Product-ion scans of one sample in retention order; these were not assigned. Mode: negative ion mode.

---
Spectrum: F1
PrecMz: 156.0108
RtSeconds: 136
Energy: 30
MZ: [156.0107, 92.0489, 79.9795, 78.9716]
height: [100, 46, 1, 2]

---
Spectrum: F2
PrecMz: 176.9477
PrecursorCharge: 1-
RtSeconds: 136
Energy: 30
MZ: [176.9475, 158.9370, 156.9414, 94.9790, 76.9682]
height: [19, 13, 100, 20, 2]

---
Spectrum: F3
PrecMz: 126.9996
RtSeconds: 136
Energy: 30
MZ: [122.9978, 79.9780]
height: [95, 100]

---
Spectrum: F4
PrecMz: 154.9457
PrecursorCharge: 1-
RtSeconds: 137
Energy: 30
MZ: [154.9457, 72.9915]
height: [100, 1]

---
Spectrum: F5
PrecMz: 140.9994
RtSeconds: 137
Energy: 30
MZ: [75.2652]
height: [100]

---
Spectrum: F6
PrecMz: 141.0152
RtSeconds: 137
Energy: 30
MZ: [93.0788, 84.0319]
height: [100, 100]

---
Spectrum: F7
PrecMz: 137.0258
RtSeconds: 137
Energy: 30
MZ: [134.0405, 121.3504, 94.9789, 76.9682]
height: [7, 7, 100, 12]

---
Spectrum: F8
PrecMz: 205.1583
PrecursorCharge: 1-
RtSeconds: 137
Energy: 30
MZ: [205.1584, 203.1888, 160.9347, 145.9312]
height: [100, 3, 2, 2]

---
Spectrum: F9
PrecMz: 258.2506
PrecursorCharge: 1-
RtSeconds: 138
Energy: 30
MZ: [258.2506, 258.1852]
height: [100, 1]

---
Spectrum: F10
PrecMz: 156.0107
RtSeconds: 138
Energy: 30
MZ: [156.0108, 92.0489, 79.9794, 78.9717]
height: [100, 44, 4, 1]

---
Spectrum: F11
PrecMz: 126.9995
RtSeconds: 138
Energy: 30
MZ: [118.3297]
height: [100]

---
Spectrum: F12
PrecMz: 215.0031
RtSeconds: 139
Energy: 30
MZ: [196.9928, 172.9568, 159.0092, 154.9457, 149.1152, 147.0995, 143.9985, 142.9956, 93.0520, 92.0489]
height: [10, 16, 3, 100, 31, 12, 6, 3, 3, 3]

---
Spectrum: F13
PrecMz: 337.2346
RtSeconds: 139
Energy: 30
MZ: [337.2349, 255.2317, 254.9056]
height: [18, 100, 10]

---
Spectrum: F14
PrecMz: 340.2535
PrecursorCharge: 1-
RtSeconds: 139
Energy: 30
MZ: [340.2552, 258.2507, 258.2194]
height: [16, 100, 3]

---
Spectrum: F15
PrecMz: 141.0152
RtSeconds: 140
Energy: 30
MZ: [115.9646]
height: [100]

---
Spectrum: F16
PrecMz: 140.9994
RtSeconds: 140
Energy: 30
MZ: [104.5634, 73.6673]
height: [73, 100]

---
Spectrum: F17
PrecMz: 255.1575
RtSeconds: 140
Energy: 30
MZ: [255.2317, 255.1661]
height: [100, 1]

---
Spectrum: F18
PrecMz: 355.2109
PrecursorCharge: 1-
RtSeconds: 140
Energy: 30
MZ: [259.2527, 258.2504, 257.2385, 256.2361, 255.2318, 200.1387, 98.9702]
height: [18, 3, 5, 5, 100, 5, 95]

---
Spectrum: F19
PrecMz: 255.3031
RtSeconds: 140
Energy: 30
MZ: [255.3128, 255.2816, 255.2317, 255.1826, 255.1682]
height: [1, 1, 100, 1, 1]

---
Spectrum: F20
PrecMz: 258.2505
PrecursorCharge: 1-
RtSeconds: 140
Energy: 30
MZ: [258.2505, 258.1844]
height: [100, 1]

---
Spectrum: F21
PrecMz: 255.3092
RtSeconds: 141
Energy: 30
MZ: [255.2946, 255.2317, 255.1663, 255.1525]
height: [1, 100, 1, 1]

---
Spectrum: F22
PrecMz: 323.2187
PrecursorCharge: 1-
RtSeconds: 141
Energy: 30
MZ: [323.2190, 255.2620, 255.2317, 254.9070]
height: [24, 3, 100, 2]

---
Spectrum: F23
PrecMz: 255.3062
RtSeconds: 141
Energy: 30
MZ: [255.2964, 255.2316, 255.1479]
height: [1, 100, 1]

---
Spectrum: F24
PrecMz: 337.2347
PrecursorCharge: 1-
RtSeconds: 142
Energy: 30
MZ: [337.2347, 255.2317, 254.9059]
height: [17, 100, 3]

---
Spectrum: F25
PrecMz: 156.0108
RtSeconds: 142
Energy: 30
MZ: [156.0108, 92.0489, 79.9795, 78.9719]
height: [100, 48, 3, 2]

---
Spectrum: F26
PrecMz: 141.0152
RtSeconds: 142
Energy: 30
MZ: [126.5221, 113.5255, 106.8458, 95.2150, 89.7638]
height: [100, 100, 90, 81, 90]

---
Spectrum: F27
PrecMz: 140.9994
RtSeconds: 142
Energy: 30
MZ: [135.0928, 92.5479, 89.9502]
height: [88, 100, 93]

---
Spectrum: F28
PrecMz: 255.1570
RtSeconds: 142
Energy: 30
MZ: [255.3146, 255.2316, 255.1667]
height: [1, 100, 1]

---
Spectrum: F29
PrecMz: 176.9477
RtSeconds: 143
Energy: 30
MZ: [176.9476, 158.9368, 156.9413, 94.9788]
height: [19, 9, 100, 12]

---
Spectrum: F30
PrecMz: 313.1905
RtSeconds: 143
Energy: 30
MZ: [313.1913, 294.8891, 292.8916, 276.8773, 274.8802, 255.2314, 254.9039, 204.2350, 127.1602]
height: [100, 21, 19, 48, 50, 75, 15, 14, 14]

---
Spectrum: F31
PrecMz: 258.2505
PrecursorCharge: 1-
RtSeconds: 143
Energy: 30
MZ: [258.2506, 258.1869]
height: [100, 1]

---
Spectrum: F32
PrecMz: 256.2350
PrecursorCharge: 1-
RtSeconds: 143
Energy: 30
MZ: [256.3174, 256.2351, 256.1708]
height: [1, 100, 1]

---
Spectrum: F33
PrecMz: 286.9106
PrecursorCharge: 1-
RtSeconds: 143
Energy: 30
MZ: [232.9233, 214.9129, 204.9687]
height: [100, 5, 3]

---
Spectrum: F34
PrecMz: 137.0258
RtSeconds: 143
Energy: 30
MZ: [94.9789, 76.9683, 70.4500]
height: [100, 12, 7]

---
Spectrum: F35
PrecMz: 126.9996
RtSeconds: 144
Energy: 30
MZ: [116.5269, 91.7361, 85.1040, 81.6468]
height: [94, 100, 87, 96]

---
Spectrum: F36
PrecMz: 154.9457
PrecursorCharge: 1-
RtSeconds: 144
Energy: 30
MZ: [154.9457, 72.9914]
height: [100, 1]

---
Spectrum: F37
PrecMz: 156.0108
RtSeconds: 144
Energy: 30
MZ: [156.0108, 92.0489, 79.9797, 78.9716]
height: [100, 47, 3, 4]

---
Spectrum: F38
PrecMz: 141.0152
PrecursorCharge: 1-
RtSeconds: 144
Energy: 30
MZ: [137.4802, 79.5663, 74.0977]
height: [100, 92, 87]

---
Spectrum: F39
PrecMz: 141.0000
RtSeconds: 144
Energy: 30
MZ: [94.1783, 76.9424]
height: [100, 87]

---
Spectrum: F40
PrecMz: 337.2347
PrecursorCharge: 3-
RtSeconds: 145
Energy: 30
MZ: [504.1844, 337.2354, 318.8864, 276.9401, 255.2318, 254.9055, 203.1957, 194.9381, 172.9569]
height: [4, 28, 10, 6, 97, 100, 5, 8, 6]

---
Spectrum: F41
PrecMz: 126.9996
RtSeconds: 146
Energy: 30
MZ: [111.5564, 85.3617, 76.1898]
height: [100, 94, 92]

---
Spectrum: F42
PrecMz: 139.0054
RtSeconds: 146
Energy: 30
MZ: [139.0050, 96.9584, 76.9606, 70.9588]
height: [23, 100, 6, 6]

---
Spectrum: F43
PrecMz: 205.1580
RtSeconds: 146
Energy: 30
MZ: [205.1584, 203.1869, 138.0479]
height: [100, 2, 2]

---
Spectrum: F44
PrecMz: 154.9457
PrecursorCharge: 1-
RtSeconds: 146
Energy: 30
MZ: [154.9457, 72.9914]
height: [100, 1]

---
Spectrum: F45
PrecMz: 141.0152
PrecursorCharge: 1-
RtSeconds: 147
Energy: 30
MZ: [139.1330, 115.7320, 82.3183, 76.0338]
height: [71, 100, 75, 69]

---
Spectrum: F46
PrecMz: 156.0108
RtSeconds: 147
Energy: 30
MZ: [156.0108, 92.0489, 79.9794, 78.9717]
height: [100, 48, 2, 2]

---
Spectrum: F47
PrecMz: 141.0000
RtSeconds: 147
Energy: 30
MZ: [134.9769, 133.7575, 89.0435]
height: [92, 78, 100]

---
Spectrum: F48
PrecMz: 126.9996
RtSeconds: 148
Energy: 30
MZ: [126.9037]
height: [100]

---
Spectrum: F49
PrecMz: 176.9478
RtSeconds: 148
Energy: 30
MZ: [176.9476, 158.9379, 156.9414, 94.9789]
height: [18, 7, 100, 15]

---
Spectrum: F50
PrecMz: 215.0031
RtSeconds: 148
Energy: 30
MZ: [196.9932, 172.9565, 159.0093, 154.9457, 149.1149, 147.0997, 143.9994, 93.0521]
height: [13, 17, 3, 100, 29, 11, 2, 3]

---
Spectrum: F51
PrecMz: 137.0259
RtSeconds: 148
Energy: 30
MZ: [135.3382, 94.9790, 76.9686, 73.1287]
height: [10, 100, 12, 11]

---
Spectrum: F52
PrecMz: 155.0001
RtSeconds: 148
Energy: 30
MZ: [92.1142, 72.9913]
height: [40, 100]

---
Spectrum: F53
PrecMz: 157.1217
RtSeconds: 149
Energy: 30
MZ: [157.1219, 130.9375, 113.9248, 113.0958, 98.9708, 98.9376, 96.9748, 93.0523, 92.0493]
height: [100, 3, 36, 4, 4, 5, 7, 7, 4]

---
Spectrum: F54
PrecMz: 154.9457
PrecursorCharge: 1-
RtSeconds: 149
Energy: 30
MZ: [154.9458, 72.9914]
height: [100, 1]

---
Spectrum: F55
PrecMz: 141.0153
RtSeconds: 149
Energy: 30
MZ: [131.7688, 118.7169, 105.7198, 100.4337, 98.1922]
height: [85, 98, 96, 99, 100]

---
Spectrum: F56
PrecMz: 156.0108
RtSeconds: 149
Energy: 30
MZ: [156.0108, 92.0489, 79.9795, 78.9717]
height: [100, 45, 2, 1]

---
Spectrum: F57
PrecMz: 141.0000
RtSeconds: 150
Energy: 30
MZ: [115.8920, 86.7218]
height: [100, 98]

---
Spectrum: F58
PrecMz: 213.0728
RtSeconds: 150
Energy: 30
MZ: [213.0768, 157.0145, 149.1150, 147.0995, 142.0034, 140.9999, 137.0455, 136.0419, 93.0522, 92.0487]
height: [100, 1, 10, 5, 2, 2, 1, 1, 2, 2]

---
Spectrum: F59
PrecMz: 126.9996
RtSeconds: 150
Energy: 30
MZ: [109.7671, 97.1752]
height: [93, 100]

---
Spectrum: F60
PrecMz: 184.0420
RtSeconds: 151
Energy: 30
MZ: [184.0420, 166.0313, 94.9791, 90.0975, 87.0071, 76.9683]
height: [100, 10, 3, 2, 2, 3]

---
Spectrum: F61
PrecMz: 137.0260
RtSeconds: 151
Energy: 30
MZ: [94.9791, 78.9476, 76.9686]
height: [100, 7, 8]

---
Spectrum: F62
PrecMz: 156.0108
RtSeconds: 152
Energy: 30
MZ: [156.0109, 92.0490, 79.9793, 78.9715]
height: [100, 51, 4, 3]

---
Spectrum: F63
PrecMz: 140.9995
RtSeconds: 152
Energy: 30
MZ: [121.1710, 73.9015]
height: [93, 100]

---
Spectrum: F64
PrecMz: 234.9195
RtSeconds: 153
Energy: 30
MZ: [234.9197, 216.9091, 214.9123, 203.1870, 174.9533, 139.8928]
height: [100, 54, 22, 3, 4, 3]

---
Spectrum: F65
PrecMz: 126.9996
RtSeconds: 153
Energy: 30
MZ: [95.0393, 82.9899, 81.0996]
height: [78, 100, 70]

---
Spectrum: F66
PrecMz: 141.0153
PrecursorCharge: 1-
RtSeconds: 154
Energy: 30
MZ: [113.6517, 92.6802, 76.1144]
height: [93, 89, 100]

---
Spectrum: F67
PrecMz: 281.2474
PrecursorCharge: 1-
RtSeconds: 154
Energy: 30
MZ: [281.2473, 70.3099]
height: [100, 1]

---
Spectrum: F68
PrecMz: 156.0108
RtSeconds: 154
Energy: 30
MZ: [156.0108, 92.0489, 79.9795, 78.9716]
height: [100, 45, 3, 1]

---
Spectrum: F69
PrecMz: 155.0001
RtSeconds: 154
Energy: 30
MZ: [77.9377, 72.9911]
height: [50, 100]

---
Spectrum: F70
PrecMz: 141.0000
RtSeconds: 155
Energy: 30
MZ: [97.1907, 82.1301, 74.8629, 71.9216]
height: [88, 100, 91, 81]

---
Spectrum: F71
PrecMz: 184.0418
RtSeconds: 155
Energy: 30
MZ: [184.0419, 166.0312, 94.9789, 76.9683]
height: [100, 8, 2, 7]

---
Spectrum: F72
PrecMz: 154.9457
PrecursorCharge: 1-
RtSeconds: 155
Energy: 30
MZ: [154.9457, 72.9913]
height: [100, 1]

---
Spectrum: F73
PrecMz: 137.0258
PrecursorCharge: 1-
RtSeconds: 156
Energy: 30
MZ: [104.7104, 96.1951, 94.9791, 79.8287, 76.9684]
height: [7, 7, 100, 6, 7]

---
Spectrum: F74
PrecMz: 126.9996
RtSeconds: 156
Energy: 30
MZ: [126.9032]
height: [100]

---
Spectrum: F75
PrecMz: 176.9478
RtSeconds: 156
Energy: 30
MZ: [176.9476, 158.9373, 156.9414, 94.9791]
height: [20, 13, 100, 18]

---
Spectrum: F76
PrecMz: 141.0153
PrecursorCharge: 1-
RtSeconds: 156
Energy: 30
MZ: [141.0180, 86.0406, 74.4715]
height: [100, 88, 81]

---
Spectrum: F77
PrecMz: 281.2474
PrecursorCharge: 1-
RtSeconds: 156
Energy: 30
MZ: [281.2473, 70.3101]
height: [100, 1]

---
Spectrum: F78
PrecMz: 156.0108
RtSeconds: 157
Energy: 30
MZ: [156.0108, 92.0489, 79.9795, 78.9716]
height: [100, 43, 1, 1]

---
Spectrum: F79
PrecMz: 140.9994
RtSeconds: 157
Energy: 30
MZ: [109.4042, 85.9665]
height: [100, 82]

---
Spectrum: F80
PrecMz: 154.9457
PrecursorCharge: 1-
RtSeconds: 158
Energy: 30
MZ: [154.9457, 87.0428, 83.0424, 72.9915]
height: [100, 1, 1, 1]

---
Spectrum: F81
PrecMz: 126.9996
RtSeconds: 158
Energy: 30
MZ: [102.2054, 98.5602, 96.9407, 78.6606, 70.3499, 70.0355]
height: [100, 100, 91, 93, 81, 84]

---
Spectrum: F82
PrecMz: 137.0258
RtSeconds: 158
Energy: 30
MZ: [134.7430, 111.5808, 100.2516, 94.9789, 76.9685, 70.3956]
height: [8, 8, 8, 100, 14, 7]

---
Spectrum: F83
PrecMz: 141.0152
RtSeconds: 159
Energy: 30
MZ: [141.0192, 118.9338, 104.4818, 87.3749, 83.4264]
height: [100, 80, 79, 82, 92]

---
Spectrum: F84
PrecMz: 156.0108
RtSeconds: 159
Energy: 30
MZ: [156.0108, 92.0490, 79.9793, 78.9717]
height: [100, 46, 4, 3]

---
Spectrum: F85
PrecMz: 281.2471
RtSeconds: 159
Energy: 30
MZ: [281.2472, 213.8114, 198.9984]
height: [100, 2, 3]

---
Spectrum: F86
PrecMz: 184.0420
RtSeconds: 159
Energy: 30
MZ: [184.0418, 166.0310, 131.1742, 88.9331, 76.9682]
height: [100, 10, 2, 2, 8]

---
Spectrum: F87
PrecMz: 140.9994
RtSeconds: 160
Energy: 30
MZ: [139.1470, 107.6637]
height: [100, 97]

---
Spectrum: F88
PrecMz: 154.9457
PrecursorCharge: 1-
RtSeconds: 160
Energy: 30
MZ: [154.9457, 100.0902, 72.9913]
height: [100, 1, 1]

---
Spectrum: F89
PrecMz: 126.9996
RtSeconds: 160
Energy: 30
MZ: [87.0228, 79.4995]
height: [100, 92]

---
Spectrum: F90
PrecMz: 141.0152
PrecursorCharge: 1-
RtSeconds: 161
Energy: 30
MZ: [141.0171, 113.4385, 111.6811, 95.7818]
height: [100, 91, 95, 99]

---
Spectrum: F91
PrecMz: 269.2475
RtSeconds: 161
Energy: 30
MZ: [269.2475, 239.1048]
height: [100, 2]

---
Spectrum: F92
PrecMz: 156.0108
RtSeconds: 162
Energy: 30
MZ: [156.0108, 92.0489, 79.9793, 78.9717]
height: [100, 45, 3, 3]

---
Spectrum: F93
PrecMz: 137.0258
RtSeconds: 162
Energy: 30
MZ: [130.0381, 102.7480, 94.9790, 88.5378, 76.9683]
height: [7, 7, 100, 8, 11]

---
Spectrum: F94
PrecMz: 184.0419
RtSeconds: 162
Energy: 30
MZ: [184.0420, 182.0262, 166.0314, 125.0227, 94.9788, 76.9685, 71.0733]
height: [100, 2, 9, 2, 3, 4, 2]

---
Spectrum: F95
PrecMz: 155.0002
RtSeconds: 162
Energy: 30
MZ: [72.9913]
height: [100]

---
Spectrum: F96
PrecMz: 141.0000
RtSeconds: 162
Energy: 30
MZ: [129.2353, 127.7445, 78.8557]
height: [100, 88, 88]

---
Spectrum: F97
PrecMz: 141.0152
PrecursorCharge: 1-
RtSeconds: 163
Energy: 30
MZ: [141.0177, 81.9962]
height: [100, 51]

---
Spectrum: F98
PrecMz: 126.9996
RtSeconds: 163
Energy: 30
MZ: [126.9034]
height: [100]

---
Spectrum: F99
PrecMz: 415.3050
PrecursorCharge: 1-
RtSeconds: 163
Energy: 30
MZ: [378.8629, 314.8718, 303.9140, 157.8325]
height: [22, 100, 14, 11]

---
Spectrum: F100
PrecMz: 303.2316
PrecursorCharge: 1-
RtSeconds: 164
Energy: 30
MZ: [303.2317, 223.8748, 213.1470, 193.8175, 98.9283]
height: [100, 1, 1, 1, 1]

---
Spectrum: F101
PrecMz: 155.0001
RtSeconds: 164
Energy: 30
MZ: [72.9912]
height: [100]

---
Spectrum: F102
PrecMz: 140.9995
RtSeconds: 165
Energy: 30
MZ: [86.7944, 78.5990]
height: [88, 100]

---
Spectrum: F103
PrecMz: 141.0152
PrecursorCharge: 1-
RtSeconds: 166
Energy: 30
MZ: [141.0182, 134.0355, 114.9439, 99.1303, 97.1343, 95.0230, 94.9438, 77.9773, 75.9228, 71.0766]
height: [96, 91, 88, 100, 88, 90, 95, 93, 93, 90]

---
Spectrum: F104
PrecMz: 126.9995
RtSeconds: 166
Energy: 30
MZ: [93.3609, 85.6002, 73.2426]
height: [95, 96, 100]

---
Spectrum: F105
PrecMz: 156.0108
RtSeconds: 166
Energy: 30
MZ: [156.0108, 92.0489, 79.9795, 78.9718]
height: [100, 46, 4, 2]

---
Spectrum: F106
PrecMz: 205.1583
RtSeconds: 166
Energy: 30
MZ: [205.1584, 203.1895, 181.1448, 174.8680]
height: [100, 2, 2, 2]

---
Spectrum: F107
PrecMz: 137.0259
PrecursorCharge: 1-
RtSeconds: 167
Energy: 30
MZ: [125.6088, 110.3209, 94.9789, 76.9685, 70.8863]
height: [8, 7, 100, 16, 8]

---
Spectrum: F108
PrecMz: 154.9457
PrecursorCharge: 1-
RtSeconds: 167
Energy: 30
MZ: [154.9457, 102.9632, 72.9915, 70.9754]
height: [100, 1, 2, 1]

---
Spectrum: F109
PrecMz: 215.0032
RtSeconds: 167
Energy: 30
MZ: [196.9929, 172.9566, 154.9458, 149.1150, 147.0994, 143.9984, 93.0521, 92.0486]
height: [13, 17, 100, 30, 13, 3, 6, 3]

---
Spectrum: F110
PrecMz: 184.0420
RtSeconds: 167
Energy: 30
MZ: [184.0419, 166.0315, 141.9819, 120.9935, 94.9788, 88.0965, 76.9683]
height: [100, 10, 2, 2, 4, 2, 4]

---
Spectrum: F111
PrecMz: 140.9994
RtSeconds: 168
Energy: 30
MZ: [80.7065]
height: [100]

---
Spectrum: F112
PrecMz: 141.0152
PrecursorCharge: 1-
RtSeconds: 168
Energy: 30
MZ: [141.0190, 83.1582, 78.8340]
height: [100, 92, 70]

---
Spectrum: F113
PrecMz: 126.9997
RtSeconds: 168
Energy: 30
MZ: [117.4873, 109.5612, 85.5793, 82.3394]
height: [98, 83, 100, 97]

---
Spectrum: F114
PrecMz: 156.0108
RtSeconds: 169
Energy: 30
MZ: [156.0108, 92.0490, 79.9794, 78.9719]
height: [100, 47, 2, 2]

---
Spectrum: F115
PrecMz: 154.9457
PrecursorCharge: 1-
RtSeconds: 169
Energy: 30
MZ: [154.9457, 152.1238, 72.9912]
height: [100, 1, 1]

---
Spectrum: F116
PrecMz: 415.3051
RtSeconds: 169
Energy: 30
MZ: [378.8645, 332.8831, 314.8719, 199.8352, 167.1077]
height: [48, 21, 100, 42, 12]

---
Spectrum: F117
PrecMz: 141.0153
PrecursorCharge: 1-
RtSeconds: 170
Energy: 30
MZ: [136.8295, 121.3861, 100.5574]
height: [96, 84, 100]

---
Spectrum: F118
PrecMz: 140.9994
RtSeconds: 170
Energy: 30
MZ: [122.4208, 112.0940, 96.0805, 74.3168]
height: [100, 81, 87, 83]

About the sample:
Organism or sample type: Homo sapiens
MS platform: Thermo Q Exactive Plus Orbitrap
Sample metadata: method: CSH, negative mode; time: time point 2; material: jejunum lumen supernatant; factor: Time point 2
Project: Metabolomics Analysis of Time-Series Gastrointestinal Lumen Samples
